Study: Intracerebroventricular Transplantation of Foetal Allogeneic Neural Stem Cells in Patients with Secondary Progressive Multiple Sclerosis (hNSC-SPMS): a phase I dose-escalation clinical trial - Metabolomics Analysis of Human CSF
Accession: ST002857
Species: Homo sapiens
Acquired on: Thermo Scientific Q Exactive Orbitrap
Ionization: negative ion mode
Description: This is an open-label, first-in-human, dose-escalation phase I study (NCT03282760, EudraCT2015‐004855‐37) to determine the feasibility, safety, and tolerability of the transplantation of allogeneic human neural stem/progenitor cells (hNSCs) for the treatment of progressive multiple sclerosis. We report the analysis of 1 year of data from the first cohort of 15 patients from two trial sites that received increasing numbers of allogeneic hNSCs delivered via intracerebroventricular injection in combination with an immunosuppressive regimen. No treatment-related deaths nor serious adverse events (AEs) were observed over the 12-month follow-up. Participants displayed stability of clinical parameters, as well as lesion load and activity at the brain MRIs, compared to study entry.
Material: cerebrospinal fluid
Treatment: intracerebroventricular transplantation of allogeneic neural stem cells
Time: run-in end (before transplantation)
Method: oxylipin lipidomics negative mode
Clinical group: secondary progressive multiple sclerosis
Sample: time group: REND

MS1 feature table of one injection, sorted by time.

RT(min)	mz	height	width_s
5.10	607.001	2.3e4	3
5.11	509.011	3.2e5	3
5.11	232.924	2.2e5	3
5.11	635.037	2.0e5	3
5.11	667.049	1.1e5	3
5.11	240.064	1.1e5	3
5.11	305.964	1.1e5	3
5.11	623.126	6.5e4	5
5.11	527.021	5.8e4	2
5.11	478.294	5.0e4	2
5.11	317.019	3.2e4	2
5.11	499.043	3.1e4	3
5.11	490.998	2.8e4	2
5.11	234.921	2.7e4	2
5.11	675.069	2.2e4	2
5.12	315.058	1.4e5	3
5.12	699.077	1.1e5	5
5.12	701.428	9.0e4	2
5.12	725.323	6.8e4	2
5.12	643.141	6.0e4	4
5.12	691.399	4.9e4	2
5.12	627.109	4.6e4	4
5.12	701.166	3.2e4	2
5.12	689.093	3.0e4	3
5.12	316.057	2.7e4	2
5.12	611.133	2.6e4	2
5.12	659.028	1.3e5	4
5.12	647.110	1.1e5	3
5.12	713.053	3.0e4	3
5.12	739.339	2.8e4	2
5.12	525.042	2.8e4	9
5.12	702.165	2.6e4	2
5.12	651.106	2.4e4	2
5.13	698.287	3.8e4	3
5.13	624.130	3.2e4	5
5.13	648.065	2.4e4	2
5.13	415.147	3.2e4	3
5.13	257.212	2.5e4	3
5.14	369.141	7.5e4	3
5.14	333.138	7.4e4	3
5.15	583.257	2.3e5	3
5.15	223.376	4.4e4	3
5.15	351.221	4.3e4	3
5.15	605.239	3.8e4	3
5.15	524.336	2.3e4	2
5.15	363.222	5.7e4	3
5.15	581.241	2.6e4	2
5.15	505.302	2.5e4	2
5.16	613.076	5.8e4	3
5.17	553.037	3.8e4	3
5.18	357.014	3.0e5	3
5.19	597.081	2.4e5	3
5.19	643.087	8.9e4	3
5.19	433.011	5.8e4	3
5.19	431.124	5.2e4	6
5.19	633.058	4.1e4	3
5.19	713.324	2.7e4	2
5.19	591.050	2.4e4	2
5.19	477.370	2.4e4	3
5.20	271.228	9.0e4	3
5.20	559.039	7.1e4	3
5.20	569.068	5.6e4	3
5.20	451.023	2.8e4	2
5.20	305.225	1.4e5	3
5.20	353.216	2.8e4	5
5.21	531.318	5.8e4	3
5.22	733.137	1.7e5	3
5.22	723.108	4.9e4	3
5.22	687.133	2.8e4	2
5.22	321.211	1.2e5	4
5.24	387.061	3.4e5	2
5.24	395.247	2.6e4	3
5.25	475.364	3.6e4	2
5.25	436.284	3.4e4	2
5.26	519.103	1.1e5	2
5.27	599.060	1.5e5	1
5.27	121.028	6.7e4	25
5.28	133.068	1.4e5	3
5.28	167.019	2.2e5	3
5.28	598.130	1.9e5	2
5.28	127.050	1.7e5	3
5.28	221.049	1.5e5	3
5.28	378.276	1.5e5	3
5.28	158.977	1.5e5	3
5.28	192.980	1.4e5	3
5.28	109.039	1.3e5	5
5.28	199.133	9.3e4	2
5.28	171.027	7.3e4	10
5.29	136.047	2.3e5	4
5.29	422.190	2.3e5	6
5.29	301.041	2.1e5	3
5.29	242.039	1.5e5	3
5.29	640.182	1.2e5	3
5.29	507.031	1.1e5	4
5.30	103.039	1.6e5	12
5.30	282.994	1.6e5	3
5.30	159.975	1.5e5	3
5.30	265.147	1.5e5	3
5.30	210.066	1.4e5	2
5.30	639.182	1.2e5	4
